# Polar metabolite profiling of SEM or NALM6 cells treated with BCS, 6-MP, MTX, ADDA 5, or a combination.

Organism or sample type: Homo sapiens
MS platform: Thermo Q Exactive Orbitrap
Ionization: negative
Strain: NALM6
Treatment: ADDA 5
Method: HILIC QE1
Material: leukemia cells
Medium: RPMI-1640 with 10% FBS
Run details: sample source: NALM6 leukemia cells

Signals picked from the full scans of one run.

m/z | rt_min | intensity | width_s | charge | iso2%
378.037 | 10.16 | 8.4e5 | 4 | - | -
72.993 | 10.16 | 8.2e5 | 15 | - | -
259.985 | 10.16 | 7.0e5 | 4 | - | -
438.982 | 10.16 | 6.9e5 | 4 | - | -
580.955 | 10.16 | 6.5e5 | 4 | - | -
306.052 | 10.16 | 6.3e5 | 4 | - | -
364.991 | 10.16 | 6.1e5 | 3 | - | -
310.989 | 10.16 | 6.0e5 | 4 | - | -
140.035 | 10.16 | 6.0e5 | 5 | - | -
99.033 | 10.16 | 5.8e5 | 5 | - | -
549.970 | 10.16 | 5.7e5 | 4 | - | -
239.004 | 10.16 | 5.5e5 | 4 | - | -
435.079 | 10.16 | 5.4e5 | 4 | - | -
138.986 | 10.16 | 5.4e5 | 5 | - | -
217.036 | 10.16 | 5.3e5 | 5 | - | -
141.019 | 10.16 | 5.0e5 | 5 | - | -
602.988 | 10.16 | 4.9e5 | 4 | 1 | -
278.057 | 10.16 | 4.6e5 | 4 | - | -
293.177 | 10.16 | 4.6e5 | 3 | 1 | -
139.023 | 10.16 | 4.4e5 | 7 | - | -
452.995 | 10.16 | 4.4e5 | 4 | 1 | -
277.056 | 10.16 | 4.3e5 | 4 | - | -
283.265 | 10.16 | 4.2e5 | 3 | - | -
409.100 | 10.16 | 4.0e5 | 4 | - | -
415.038 | 10.24 | 1.8e6 | 5 | 1 | -
137.034 | 10.30 | 2.7e6 | 6 | - | -
306.986 | 10.30 | 1.9e6 | 11 | - | -
228.997 | 10.30 | 1.2e6 | 3 | - | -
157.012 | 10.30 | 8.4e5 | 6 | - | -
279.053 | 10.30 | 7.6e5 | 4 | 1 | 15
263.976 | 10.30 | 5.7e5 | 4 | - | -
188.020 | 10.30 | 4.3e5 | 6 | - | -
134.987 | 10.30 | 4.3e5 | 6 | - | -
565.049 | 10.32 | 2.7e6 | 10 | 1 | -
735.982 | 10.32 | 8.0e5 | 6 | - | -
85.004 | 10.32 | 7.4e5 | 8 | - | -
282.020 | 10.32 | 4.1e5 | 8 | 2 | -
197.003 | 10.32 | 4.1e5 | 18 | - | -
368.009 | 10.37 | 4.6e6 | 11 | 1 | 3
527.958 | 10.37 | 2.4e6 | 6 | 1 | 13
426.022 | 10.37 | 2.2e6 | 10 | 1 | -
576.031 | 10.37 | 5.0e5 | 10 | 1 | -
357.970 | 10.40 | 3.8e6 | 6 | 1 | -
263.476 | 10.40 | 2.1e6 | 11 | - | -
357.970 | 10.49 | 2.6e6 | 6 | - | -
128.035 | 10.51 | 6.6e6 | 8 | - | -
306.986 | 10.51 | 1.9e6 | 6 | - | -
426.022 | 10.51 | 1.7e6 | 5 | - | -
263.476 | 10.51 | 1.5e6 | 6 | - | -
123.999 | 10.51 | 1.2e6 | 6 | - | -
76.988 | 10.51 | 1.2e6 | 10 | - | -
257.982 | 10.51 | 1.1e6 | 6 | 1 | 20
437.019 | 10.51 | 1.1e6 | 6 | - | -
425.039 | 10.51 | 8.9e5 | 6 | - | -
134.048 | 10.51 | 8.2e5 | 6 | - | -
255.233 | 10.51 | 6.5e5 | 8 | - | -
168.013 | 10.51 | 5.1e5 | 6 | - | -
157.012 | 10.51 | 4.9e5 | 6 | - | -
364.991 | 10.51 | 4.8e5 | 6 | - | -
163.025 | 10.54 | 5.1e6 | 8 | - | -
228.997 | 10.54 | 7.0e5 | 8 | 1 | -
261.949 | 10.54 | 6.4e5 | 8 | 1 | -
73.017 | 10.59 | 3.1e6 | 10 | - | -
100.017 | 10.59 | 6.4e5 | 10 | - | -
180.028 | 10.59 | 5.8e5 | 11 | - | -
150.017 | 10.59 | 4.1e5 | 11 | - | -
255.233 | 10.68 | 6.1e5 | 3 | - | -
245.972 | 10.73 | 1.1e6 | 3 | - | -
182.010 | 10.76 | 2.9e6 | 11 | 1 | -
213.982 | 10.76 | 2.4e6 | 13 | - | -
88.004 | 10.76 | 1.3e6 | 8 | - | -
437.019 | 10.76 | 9.6e5 | 8 | - | -
366.970 | 10.76 | 8.6e5 | 9 | - | -
426.022 | 10.76 | 8.1e5 | 6 | 1 | -
109.041 | 10.76 | 7.7e5 | 11 | - | -
245.994 | 10.76 | 7.2e5 | 5 | - | -
135.034 | 10.76 | 6.6e5 | 6 | - | -
527.958 | 10.76 | 5.8e5 | 6 | - | -
152.989 | 10.76 | 5.8e5 | 8 | - | -
341.073 | 10.76 | 5.4e5 | 6 | 1 | -
86.025 | 10.76 | 5.2e5 | 13 | - | -
144.030 | 10.76 | 4.8e5 | 10 | - | -
367.052 | 10.76 | 4.6e5 | 8 | - | -
456.994 | 10.76 | 4.6e5 | 5 | - | -
200.998 | 10.76 | 4.2e5 | 10 | - | -
112.988 | 10.76 | 4.1e5 | 18 | - | -
146.046 | 10.76 | 4.1e5 | 13 | - | -
239.004 | 10.76 | 4.1e5 | 8 | - | -
175.025 | 10.78 | 6.7e6 | 8 | 1 | 9
127.004 | 10.78 | 6.4e6 | 8 | 1 | 3
334.011 | 10.78 | 5.7e6 | 6 | 1 | 36
105.019 | 10.78 | 4.7e6 | 11 | - | -
127.999 | 10.78 | 4.5e6 | 8 | 1 | -
306.986 | 10.78 | 4.4e6 | 6 | 1 | 9
422.040 | 10.78 | 4.2e6 | 6 | - | -
106.996 | 10.78 | 4.1e6 | 6 | 1 | -
138.020 | 10.78 | 3.3e6 | 8 | 1 | -
246.991 | 10.78 | 3.1e6 | 6 | 1 | -
123.999 | 10.78 | 2.6e6 | 6 | - | -
505.989 | 10.78 | 2.5e6 | 6 | 1 | 4
169.992 | 10.78 | 2.4e6 | 10 | 1 | -
257.982 | 10.78 | 2.0e6 | 6 | 1 | 25
351.038 | 10.78 | 1.8e6 | 6 | 1 | -
110.025 | 10.78 | 1.8e6 | 11 | - | -
149.009 | 10.78 | 1.7e6 | 8 | - | -
188.020 | 10.78 | 1.6e6 | 18 | - | -
263.022 | 10.78 | 1.5e6 | 6 | 1 | -
334.023 | 10.78 | 1.5e6 | 6 | 1 | 10
117.019 | 10.78 | 1.4e6 | 11 | - | -
403.032 | 10.78 | 1.4e6 | 6 | - | -
89.025 | 10.78 | 1.4e6 | 18 | - | -
133.014 | 10.78 | 1.3e6 | 10 | - | -
154.975 | 10.78 | 1.2e6 | 6 | - | -
421.043 | 10.78 | 1.2e6 | 7 | - | -
383.017 | 10.78 | 1.2e6 | 6 | 1 | -
126.020 | 10.78 | 1.2e6 | 8 | - | -
316.012 | 10.78 | 1.1e6 | 8 | - | -
136.040 | 10.78 | 1.1e6 | 11 | - | -
184.986 | 10.78 | 1.1e6 | 6 | - | -
206.031 | 10.78 | 1.0e6 | 6 | - | -
319.012 | 10.78 | 1.0e6 | 6 | 1 | -
122.025 | 10.78 | 1.0e6 | 10 | - | -
172.958 | 10.78 | 1.0e6 | 6 | - | -
228.997 | 10.78 | 9.7e5 | 6 | - | -
379.033 | 10.78 | 9.5e5 | 6 | 1 | -
255.233 | 10.78 | 9.0e5 | 8 | 1 | -
279.053 | 10.78 | 8.1e5 | 6 | - | -
166.015 | 10.78 | 7.8e5 | 24 | 1 | 51
170.010 | 10.78 | 7.7e5 | 10 | - | -
157.012 | 10.78 | 7.7e5 | 8 | - | -
365.017 | 10.78 | 7.4e5 | 6 | - | -
134.047 | 10.78 | 6.8e5 | 6 | - | -
263.476 | 10.78 | 6.8e5 | 6 | 2 | -
98.025 | 10.78 | 6.0e5 | 13 | - | -
100.041 | 10.78 | 5.9e5 | 11 | - | -
362.997 | 10.78 | 5.9e5 | 6 | - | -
379.966 | 10.78 | 5.9e5 | 8 | 1 | -
83.025 | 10.78 | 5.7e5 | 13 | - | -
381.982 | 10.78 | 5.7e5 | 6 | - | -
382.966 | 10.78 | 5.6e5 | 8 | - | -
291.017 | 10.78 | 5.5e5 | 6 | - | -
262.026 | 10.78 | 5.3e5 | 5 | - | -
138.986 | 10.78 | 5.3e5 | 8 | - | -
288.976 | 10.78 | 5.2e5 | 5 | 1 | -
350.042 | 10.78 | 5.0e5 | 6 | - | -
140.035 | 10.78 | 5.0e5 | 8 | - | -
364.991 | 10.78 | 4.9e5 | 9 | 1 | 22
415.037 | 10.78 | 4.8e5 | 6 | - | -
123.009 | 10.78 | 4.8e5 | 10 | - | -
110.991 | 10.78 | 4.8e5 | 11 | - | -
153.031 | 10.78 | 4.7e5 | 10 | - | -
237.026 | 10.78 | 4.6e5 | 6 | - | -
197.003 | 10.78 | 4.6e5 | 13 | - | -
214.017 | 10.78 | 4.5e5 | 6 | - | -
350.976 | 10.78 | 4.5e5 | 6 | - | -
208.018 | 10.78 | 4.4e5 | 6 | - | -
71.014 | 10.78 | 4.3e5 | 11 | - | -
152.035 | 10.78 | 4.2e5 | 11 | - | -
391.033 | 10.78 | 4.1e5 | 8 | - | -
261.967 | 10.78 | 4.1e5 | 6 | - | -
169.008 | 10.78 | 4.1e5 | 10 | - | -
212.075 | 10.78 | 4.1e5 | 10 | - | -
235.046 | 10.78 | 4.0e5 | 6 | - | -
158.010 | 10.78 | 4.0e5 | 8 | - | -
578.960 | 10.81 | 6.2e6 | 5 | 1 | 15
404.028 | 10.81 | 5.3e6 | 6 | 1 | 16
517.998 | 10.81 | 2.9e6 | 6 | 1 | 8
407.028 | 10.81 | 2.9e6 | 6 | 1 | 4
425.039 | 10.81 | 1.7e6 | 6 | - | -
546.988 | 10.81 | 9.1e5 | 5 | 1 | -
293.176 | 10.81 | 5.0e5 | 7 | 1 | -
115.004 | 10.84 | 2.5e6 | 5 | - | -
103.004 | 10.84 | 1.6e6 | 15 | - | -
144.006 | 10.84 | 9.7e5 | 6 | - | -
180.028 | 10.84 | 8.4e5 | 6 | - | -
85.004 | 10.84 | 7.4e5 | 26 | - | -
191.020 | 10.86 | 2.6e6 | 10 | - | -
99.009 | 10.86 | 1.9e6 | 23 | 1 | -
80.965 | 10.86 | 1.4e6 | 6 | - | -
72.993 | 10.86 | 1.1e6 | 16 | - | -
161.009 | 10.86 | 6.6e5 | 16 | - | -
74.025 | 10.86 | 5.6e5 | 18 | - | -
288.976 | 10.86 | 5.4e5 | 5 | 2 | -
137.035 | 10.86 | 5.3e5 | 6 | - | -
228.997 | 10.86 | 5.0e5 | 4 | - | -
83.014 | 10.86 | 5.0e5 | 19 | - | -
88.988 | 10.94 | 4.9e6 | 7 | - | -
87.009 | 10.94 | 2.5e6 | 16 | - | -
101.025 | 10.94 | 2.4e6 | 18 | - | -
100.988 | 10.94 | 1.0e6 | 7 | - | -
85.030 | 10.94 | 9.2e5 | 18 | - | -
76.970 | 10.94 | 6.8e5 | 10 | - | -
288.977 | 10.94 | 5.9e5 | 3 | - | -
148.033 | 10.94 | 4.4e5 | 26 | - | -
228.997 | 10.94 | 4.3e5 | 3 | - | -
337.023 | 10.96 | 6.9e5 | 8 | 1 | -
425.039 | 11.03 | 6.4e6 | 7 | 1 | -
426.058 | 11.03 | 2.3e6 | 8 | - | -
424.043 | 11.03 | 1.5e6 | 8 | - | -
313.005 | 11.03 | 1.2e6 | 10 | - | -
406.044 | 11.03 | 1.2e6 | 7 | 1 | 26
409.044 | 11.03 | 1.1e6 | 7 | - | -
155.000 | 11.03 | 6.8e5 | 8 | - | -
546.988 | 11.03 | 6.4e5 | 10 | - | -
267.036 | 11.03 | 5.7e5 | 10 | - | -
242.031 | 11.03 | 4.8e5 | 10 | - | -
306.016 | 11.08 | 3.5e6 | 7 | - | -
138.020 | 11.08 | 2.8e6 | 11 | 1 | -
304.996 | 11.08 | 2.5e6 | 8 | - | -
306.986 | 11.08 | 2.4e6 | 10 | 1 | 8
148.955 | 11.08 | 2.1e6 | 7 | - | -
298.917 | 11.08 | 1.4e6 | 5 | - | -
257.982 | 11.08 | 1.4e6 | 3 | 1 | 23
424.055 | 11.08 | 1.1e6 | 3 | - | -
263.022 | 11.08 | 1.1e6 | 7 | 1 | -
335.017 | 11.08 | 1.0e6 | 10 | - | -
336.058 | 11.08 | 1.0e6 | 7 | 1 | -
505.989 | 11.08 | 9.7e5 | 3 | - | -
255.233 | 11.08 | 8.1e5 | 3 | 1 | -
322.972 | 11.08 | 7.9e5 | 4 | 1 | -
235.027 | 11.08 | 7.6e5 | 3 | - | -
366.971 | 11.08 | 7.4e5 | 13 | 1 | -
335.063 | 11.08 | 6.9e5 | 4 | - | -
245.011 | 11.08 | 6.8e5 | 7 | 1 | 23
441.051 | 11.08 | 6.4e5 | 7 | 1 | -
134.047 | 11.08 | 6.3e5 | 13 | - | -
304.000 | 11.08 | 6.1e5 | 7 | - | -
409.100 | 11.08 | 5.2e5 | 7 | 1 | -
233.011 | 11.08 | 5.1e5 | 8 | - | -
202.942 | 11.08 | 5.1e5 | 8 | - | -
191.037 | 11.08 | 4.9e5 | 10 | - | -
381.049 | 11.08 | 4.7e5 | 3 | - | -
197.003 | 11.08 | 4.6e5 | 13 | - | -
289.001 | 11.08 | 4.4e5 | 7 | - | -
364.992 | 11.08 | 4.0e5 | 13 | - | -
220.940 | 11.11 | 4.7e6 | 5 | 1 | 4
89.991 | 11.11 | 7.5e5 | 8 | - | -
220.940 | 11.16 | 6.2e6 | 3 | 1 | 4
116.983 | 11.16 | 9.3e5 | 6 | - | -
133.014 | 11.22 | 5.1e6 | 10 | - | -
89.991 | 11.22 | 2.0e6 | 8 | - | -
191.020 | 11.22 | 1.7e6 | 10 | - | -
90.992 | 11.22 | 9.0e5 | 8 | - | -
278.016 | 11.22 | 8.7e5 | 5 | - | -
76.970 | 11.22 | 6.3e5 | 8 | - | -
296.026 | 11.22 | 5.6e5 | 5 | - | -
88.991 | 11.22 | 4.9e5 | 10 | - | -
220.940 | 11.24 | 6.2e6 | 5 | - | -
289.001 | 11.24 | 7.8e5 | 5 | 1 | -
105.019 | 11.24 | 4.1e6 | 8 | 1 | -
148.955 | 11.24 | 2.4e6 | 8 | - | -
106.996 | 11.24 | 2.3e6 | 10 | 1 | -
306.986 | 11.24 | 1.7e6 | 3 | - | -
166.044 | 11.24 | 1.0e6 | 5 | 1 | -
335.017 | 11.24 | 1.0e6 | 4 | - | -
313.005 | 11.24 | 8.7e5 | 4 | - | -
155.001 | 11.24 | 8.7e5 | 10 | - | -
169.014 | 11.24 | 8.5e5 | 10 | - | -
335.063 | 11.24 | 8.5e5 | 4 | 1 | -
110.970 | 11.24 | 7.6e5 | 8 | - | -
255.233 | 11.24 | 6.5e5 | 7 | - | -
172.958 | 11.24 | 4.2e5 | 8 | - | -
138.020 | 11.27 | 2.1e6 | 8 | - | -
235.010 | 11.30 | 1.6e6 | 9 | 1 | 2
257.982 | 11.30 | 8.7e5 | 7 | - | -
155.018 | 11.30 | 6.6e5 | 10 | - | -
425.039 | 11.30 | 5.0e5 | 3 | 1 | -
73.017 | 11.35 | 2.3e6 | 15 | - | -
115.004 | 11.35 | 2.0e6 | 26 | - | -
76.988 | 11.35 | 1.3e6 | 11 | - | -
144.007 | 11.35 | 6.7e5 | 13 | - | -
128.012 | 11.35 | 5.3e5 | 18 | - | -
174.017 | 11.43 | 1.3e6 | 15 | - | -
180.028 | 11.43 | 5.2e5 | 13 | - | -
88.988 | 11.49 | 5.3e6 | 7 | - | -
96.960 | 11.52 | 9.9e5 | 8 | - | -
135.030 | 11.54 | 7.6e6 | 10 | - | -
94.981 | 11.54 | 7.5e6 | 8 | - | -
128.035 | 11.54 | 6.4e6 | 26 | 1 | -
123.009 | 11.54 | 6.4e6 | 7 | 1 | 3
106.996 | 11.54 | 5.8e6 | 7 | 1 | 4
175.025 | 11.54 | 5.8e6 | 8 | 1 | 7
482.962 | 11.54 | 4.6e6 | 4 | 1 | 2
127.004 | 11.54 | 4.2e6 | 10 | 1 | -
125.024 | 11.54 | 3.6e6 | 7 | 1 | -
124.017 | 11.54 | 3.6e6 | 7 | 1 | 26
105.019 | 11.54 | 3.5e6 | 13 | - | -
123.999 | 11.54 | 3.4e6 | 7 | 1 | -
204.999 | 11.54 | 3.2e6 | 8 | 1 | -
111.009 | 11.54 | 3.2e6 | 10 | 1 | -
182.010 | 11.54 | 2.8e6 | 26 | - | -
306.986 | 11.54 | 2.7e6 | 4 | 1 | 7
138.020 | 11.54 | 2.5e6 | 10 | 1 | -
133.014 | 11.54 | 2.4e6 | 8 | - | -
116.983 | 11.54 | 2.3e6 | 7 | 1 | -
101.025 | 11.54 | 2.3e6 | 10 | - | -
209.031 | 11.54 | 2.1e6 | 8 | 1 | -
163.025 | 11.54 | 2.1e6 | 7 | - | -
335.017 | 11.54 | 1.7e6 | 4 | 1 | 10
110.025 | 11.54 | 1.6e6 | 10 | - | -
270.992 | 11.54 | 1.6e6 | 4 | 1 | 5
257.982 | 11.54 | 1.5e6 | 3 | 1 | 24
87.009 | 11.54 | 1.3e6 | 8 | - | -
88.004 | 11.54 | 1.3e6 | 11 | - | -
80.965 | 11.54 | 1.2e6 | 8 | - | -
136.040 | 11.54 | 1.2e6 | 11 | 1 | -
89.025 | 11.54 | 1.2e6 | 8 | - | -
335.063 | 11.54 | 1.0e6 | 4 | - | -
117.019 | 11.54 | 1.0e6 | 10 | - | -
129.031 | 11.54 | 1.0e6 | 11 | - | -
172.958 | 11.54 | 1.0e6 | 7 | - | -
127.999 | 11.54 | 9.9e5 | 8 | - | -
96.970 | 11.54 | 9.7e5 | 8 | - | -
169.014 | 11.54 | 9.2e5 | 7 | - | -
122.025 | 11.54 | 8.8e5 | 11 | - | -
186.005 | 11.54 | 8.7e5 | 7 | - | -
402.996 | 11.54 | 8.5e5 | 4 | 1 | -
173.009 | 11.54 | 7.9e5 | 10 | - | -
251.962 | 11.54 | 7.8e5 | 3 | 2 | -
255.233 | 11.54 | 7.6e5 | 8 | - | -
166.015 | 11.54 | 7.4e5 | 8 | 1 | 47
504.930 | 11.54 | 7.3e5 | 4 | 1 | 18
134.047 | 11.54 | 6.9e5 | 15 | - | -
142.015 | 11.54 | 6.7e5 | 8 | - | -
366.971 | 11.54 | 6.6e5 | 9 | - | -
109.041 | 11.54 | 6.5e5 | 26 | - | -
170.010 | 11.54 | 6.5e5 | 8 | - | -
118.999 | 11.54 | 6.2e5 | 8 | - | -
86.025 | 11.54 | 5.7e5 | 10 | - | -
110.991 | 11.54 | 5.6e5 | 8 | - | -
85.030 | 11.54 | 5.4e5 | 8 | - | -
517.998 | 11.54 | 5.3e5 | 4 | 1 | -
161.009 | 11.54 | 5.0e5 | 8 | - | -
138.986 | 11.54 | 4.9e5 | 7 | - | -
244.046 | 11.54 | 4.8e5 | 4 | - | -
185.969 | 11.54 | 4.6e5 | 7 | - | -
382.966 | 11.54 | 4.6e5 | 5 | 1 | -
76.970 | 11.54 | 4.5e5 | 8 | - | -
172.025 | 11.54 | 4.5e5 | 7 | - | -
364.991 | 11.54 | 4.4e5 | 9 | 1 | 27
100.041 | 11.54 | 4.4e5 | 8 | - | -
229.977 | 11.54 | 4.3e5 | 5 | - | -
83.014 | 11.54 | 4.2e5 | 8 | - | -
74.025 | 11.54 | 4.1e5 | 11 | - | -
137.036 | 11.54 | 4.1e5 | 15 | - | -
141.019 | 11.54 | 4.0e5 | 8 | - | -
129.019 | 11.73 | 5.8e6 | 13 | 1 | -
88.988 | 11.73 | 3.8e6 | 7 | - | -
155.993 | 11.73 | 3.7e6 | 5 | - | -
216.015 | 11.73 | 3.4e6 | 5 | 1 | -
111.009 | 11.73 | 3.3e6 | 7 | 1 | -
163.025 | 11.73 | 2.9e6 | 7 | 1 | 7
101.025 | 11.73 | 2.6e6 | 5 | - | -
145.014 | 11.73 | 2.6e6 | 5 | 1 | -
173.009 | 11.73 | 2.3e6 | 7 | - | -
99.009 | 11.73 | 1.7e6 | 7 | - | -
87.009 | 11.73 | 1.4e6 | 7 | - | -
80.965 | 11.73 | 1.4e6 | 5 | - | -
96.970 | 11.73 | 1.1e6 | 5 | - | -
89.025 | 11.73 | 1.0e6 | 8 | - | -
88.004 | 11.73 | 9.7e5 | 13 | - | -
85.030 | 11.73 | 9.1e5 | 5 | - | -
133.014 | 11.73 | 9.0e5 | 7 | - | -
118.999 | 11.73 | 6.7e5 | 7 | - | -
83.014 | 11.73 | 5.2e5 | 7 | - | -
83.025 | 11.73 | 4.6e5 | 8 | - | -
306.986 | 11.76 | 4.4e6 | 3 | 1 | 7
458.903 | 11.76 | 2.5e6 | 3 | 1 | 49
335.017 | 11.76 | 2.4e6 | 3 | 1 | 9
165.041 | 11.76 | 2.4e6 | 8 | 1 | -
123.009 | 11.76 | 2.3e6 | 7 | 1 | 68
482.962 | 11.76 | 1.9e6 | 3 | 1 | 3
105.019 | 11.76 | 1.9e6 | 8 | 1 | -
338.989 | 11.76 | 1.8e6 | 3 | 1 | -
124.017 | 11.76 | 1.4e6 | 7 | - | -
138.986 | 11.76 | 1.2e6 | 15 | - | -
125.025 | 11.76 | 1.2e6 | 7 | - | -
115.004 | 11.76 | 1.2e6 | 11 | - | -
582.981 | 11.76 | 9.2e5 | 3 | 1 | 16
172.958 | 11.76 | 9.2e5 | 7 | - | -
270.992 | 11.76 | 8.6e5 | 3 | - | -
229.977 | 11.76 | 7.8e5 | 4 | 1 | -
382.966 | 11.76 | 7.5e5 | 3 | 1 | -
169.014 | 11.76 | 7.5e5 | 7 | - | -
154.996 | 11.76 | 7.3e5 | 11 | - | -
122.025 | 11.76 | 7.1e5 | 18 | - | -
366.971 | 11.76 | 6.3e5 | 8 | - | -
517.998 | 11.76 | 6.1e5 | 3 | - | -
313.005 | 11.76 | 5.9e5 | 3 | - | -
127.999 | 11.76 | 5.7e5 | 8 | - | -
154.947 | 11.76 | 5.6e5 | 7 | - | -
415.956 | 11.76 | 5.4e5 | 3 | - | -
310.989 | 11.76 | 5.3e5 | 5 | - | -
185.969 | 11.76 | 5.2e5 | 7 | - | -
170.010 | 11.76 | 4.8e5 | 18 | - | -
504.931 | 11.76 | 4.6e5 | 3 | - | -
154.994 | 11.76 | 4.2e5 | 7 | - | -
410.961 | 11.76 | 4.1e5 | 3 | 1 | -
293.176 | 11.76 | 4.1e5 | 5 | 1 | -
259.985 | 11.76 | 4.0e5 | 3 | - | -
